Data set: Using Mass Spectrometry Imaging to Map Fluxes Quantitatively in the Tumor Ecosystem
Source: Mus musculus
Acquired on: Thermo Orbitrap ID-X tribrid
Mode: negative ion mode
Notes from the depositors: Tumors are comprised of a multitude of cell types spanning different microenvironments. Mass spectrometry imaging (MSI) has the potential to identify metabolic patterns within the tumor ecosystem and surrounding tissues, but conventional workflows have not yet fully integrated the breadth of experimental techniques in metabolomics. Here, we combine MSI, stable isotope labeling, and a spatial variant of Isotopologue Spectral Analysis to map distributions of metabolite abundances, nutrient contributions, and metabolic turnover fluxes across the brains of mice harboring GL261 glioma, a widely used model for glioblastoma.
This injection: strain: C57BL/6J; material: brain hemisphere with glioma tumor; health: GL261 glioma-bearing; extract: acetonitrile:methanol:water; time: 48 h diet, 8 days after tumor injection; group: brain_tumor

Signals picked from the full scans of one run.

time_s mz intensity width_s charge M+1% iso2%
776 436.841 4.7e3 33 - - -
776 107.934 4.6e3 16 - - -
776 125.899 4.2e3 31 - - -
776 85.030 3.9e3 18 - - -
776 96.970 3.1e3 20 - - -
776 90.028 2.9e3 12 - - -
776 317.860 1.8e3 20 - - -
776 194.869 1.6e3 31 - - -
778 394.885 1.8e4 27 - - -
778 128.035 1.4e4 56 1 7 -
778 83.025 6.2e3 12 - - -
778 134.047 6.0e3 63 - - -
778 592.830 5.5e3 16 - - -
778 494.844 3.1e3 12 - - -
778 121.029 3.0e3 25 - - -
778 179.056 2.5e3 18 - - -
778 336.890 1.8e3 8 - - -
778 239.140 1.7e3 118 - - -
780 416.867 1.5e4 12 - - -
780 194.906 1.0e4 8 - - -
780 188.939 9.2e3 12 - - -
780 162.959 7.1e3 14 - - -
780 122.967 6.5e3 14 - - -
780 614.812 5.0e3 10 - - -
780 98.025 4.9e3 18 - - -
780 278.887 4.2e3 14 - - -
780 184.967 3.7e3 12 - - -
780 636.793 3.6e3 10 - - -
780 148.040 3.2e3 66 - - -
780 80.965 2.9e3 47 - - -
780 318.880 2.7e3 8 - - -
780 142.051 2.3e3 25 - - -
780 96.985 1.9e3 66 - - -
780 418.842 1.7e3 12 - - -
780 538.808 1.5e3 8 - - -
780 236.105 1.4e3 37 - - -
782 94.980 2.8e4 6 - - -
782 438.849 7.4e3 12 - - -
782 460.831 6.4e3 8 - - -
782 173.495 5.0e3 12 - - -
782 544.814 3.0e3 10 - - -
782 658.776 2.0e3 12 - - -
782 329.872 1.7e3 8 - - -
782 402.862 1.7e3 12 - - -
784 188.939 3.0e4 6 - - -
784 324.885 1.2e4 29 - - -
784 298.906 1.1e4 27 - - -
784 364.877 1.1e4 27 - - -
784 87.009 5.8e3 10 - - -
784 83.025 5.6e3 31 - - -
784 302.903 5.0e3 31 - - -
784 164.978 4.3e3 8 - - -
784 84.991 4.0e3 8 - - -
784 388.858 3.4e3 12 - - -
784 172.958 3.1e3 39 - - -
784 403.849 2.8e3 8 - - -
784 335.876 2.6e3 10 - - -
784 566.794 2.0e3 14 - - -
784 377.866 1.7e3 8 - - -
786 184.968 2.0e4 8 - - -
786 100.984 1.6e4 8 - - -
786 430.849 1.0e4 25 - - -
786 470.842 7.2e3 23 - - -
786 99.006 6.9e3 8 - - -
786 536.814 6.2e3 25 - - -
786 399.849 5.6e3 10 - - -
786 346.867 4.2e3 10 - - -
786 150.962 4.2e3 8 - - -
786 140.978 4.1e3 12 - - -
786 452.831 3.4e3 12 - - -
786 99.926 3.3e3 8 - - -
786 130.087 3.2e3 25 - - -
786 472.828 2.1e3 14 - - -
786 362.876 1.8e3 19 - - -
786 390.861 1.5e3 12 - - -
786 91.030 1.4e3 10 - - -
786 88.004 1.3e3 27 - - -
786 337.879 1.3e3 8 - - -
788 196.936 1.3e4 27 - - -
788 373.867 8.6e3 25 - - -
788 96.988 5.8e3 8 - - -
788 340.881 5.7e3 23 - - -
788 166.954 2.9e3 16 - - -
788 419.845 2.4e3 10 - - -
790 164.978 2.5e4 8 - - -
790 426.850 9.5e3 19 - - -
790 393.864 9.3e3 21 - - -
790 479.831 5.9e3 21 - - -
790 446.846 4.9e3 17 - - -
790 146.966 1.9e3 29 - - -
790 691.761 1.8e3 17 - - -
792 103.039 2.1e4 8 - - -
792 190.955 1.0e4 8 - - -
792 163.994 5.0e3 8 - - -
792 664.762 1.8e3 19 - - -
792 585.796 1.8e3 17 - - -
792 505.815 1.8e3 17 - - -
794 294.897 3.2e3 13 - - -
794 824.717 3.2e3 23 - - -
794 82.030 2.0e3 51 - - -
794 579.810 2.0e3 15 - - -
794 101.981 1.5e3 21 - - -
796 367.882 2.9e4 17 1 6 -
796 196.935 1.4e4 6 - - -
796 218.921 1.3e4 21 - - -
796 182.989 1.2e4 8 - - -
796 203.987 8.1e3 15 - - -
796 162.957 6.9e3 9 - - -
796 144.973 6.3e3 8 - - -
796 173.494 5.9e3 25 - - -
796 376.906 5.4e3 17 - - -
796 314.900 5.2e3 13 - - -
796 128.980 4.3e3 19 - - -
796 362.891 4.0e3 13 - - -
796 718.762 3.8e3 13 - - -
796 121.029 3.6e3 35 - - -
796 228.958 3.5e3 17 - - -
796 665.778 3.1e3 11 - - -
796 468.841 3.0e3 19 - - -
796 401.370 2.8e3 11 - - -
796 124.983 2.8e3 17 - - -
796 80.965 2.6e3 11 - - -
796 100.002 2.6e3 11 - - -
796 638.776 2.6e3 19 - - -
796 559.813 2.5e3 13 - - -
796 402.884 2.5e3 15 - - -
796 482.871 2.5e3 13 - - -
796 400.856 2.4e3 13 - - -
796 278.900 2.2e3 29 - - -
796 242.944 2.2e3 27 - - -
796 453.850 2.2e3 15 - - -
796 116.072 2.2e3 82 - - -
796 642.775 2.1e3 19 - - -
796 270.929 1.9e3 11 - - -
796 440.886 1.4e3 15 - - -
796 138.015 1.4e3 13 - - -
798 272.922 2.8e4 15 - - -
798 150.962 2.6e4 15 - - -
798 96.988 2.4e4 15 - - -
798 204.971 2.3e4 15 - - -
798 440.861 2.3e4 15 - - -
798 236.931 1.6e4 33 - - -
798 506.832 1.6e4 15 - - -
798 140.978 1.5e4 17 - - -
798 190.955 1.4e4 9 - - -
798 270.943 1.4e4 13 - - -
798 202.953 1.3e4 15 - - -
798 612.796 1.2e4 15 - - -
798 194.906 8.7e3 11 - - -
798 310.935 8.5e3 15 - - -
798 256.927 8.1e3 15 - - -
798 163.994 8.0e3 11 - - -
798 824.729 7.8e3 13 - - -
798 138.999 6.6e3 15 - - -
798 269.959 6.1e3 15 - - -
798 142.996 5.9e3 21 - - -
798 168.973 5.8e3 13 - - -
798 484.851 5.3e3 15 - - -
798 296.919 5.2e3 13 - - -
798 278.942 5.0e3 29 - - -
798 206.950 4.9e3 13 - - -
798 181.009 4.9e3 15 - - -
798 356.904 4.7e3 17 - - -
798 521.822 4.5e3 21 - - -
798 320.886 4.3e3 25 - - -
798 250.940 4.3e3 13 - - -
798 376.907 4.2e3 15 - - -
798 171.960 4.1e3 11 - - -
798 184.965 4.1e3 8 - - -
798 264.926 3.7e3 31 - - -
798 416.899 3.5e3 13 - - -
798 182.005 3.2e3 13 - - -
798 244.963 3.0e3 11 - - -
798 230.948 2.6e3 13 - - -
798 355.901 1.9e3 13 - - -
798 131.035 1.9e3 140 - - -
798 77.970 1.8e3 70 - - -
800 99.006 2.6e4 19 - - -
800 84.991 2.4e4 19 - - -
800 280.921 8.6e3 31 - - -
800 98.022 6.0e3 15 - - -
800 546.827 4.9e3 13 - - -
800 75.962 3.6e3 15 - - -
800 99.043 3.4e3 19 - - -
800 334.887 3.1e3 13 - - -
800 368.384 2.8e3 13 2 61 -
800 348.388 2.6e3 17 2 53 -
800 143.033 2.5e3 19 - - -
800 309.951 2.3e3 15 - - -
800 228.926 2.2e3 19 - - -
800 277.925 1.6e3 9 - - -
800 552.810 1.6e3 15 - - -
800 468.855 1.5e3 13 - - -
800 295.405 1.4e3 13 - - -
802 182.931 8.6e3 8 - - -
802 173.496 6.7e3 33 - - -
802 256.918 6.6e3 33 - - -
802 102.056 3.8e3 77 - - -
802 125.900 3.1e3 9 - - -
802 287.899 2.0e3 21 - - -
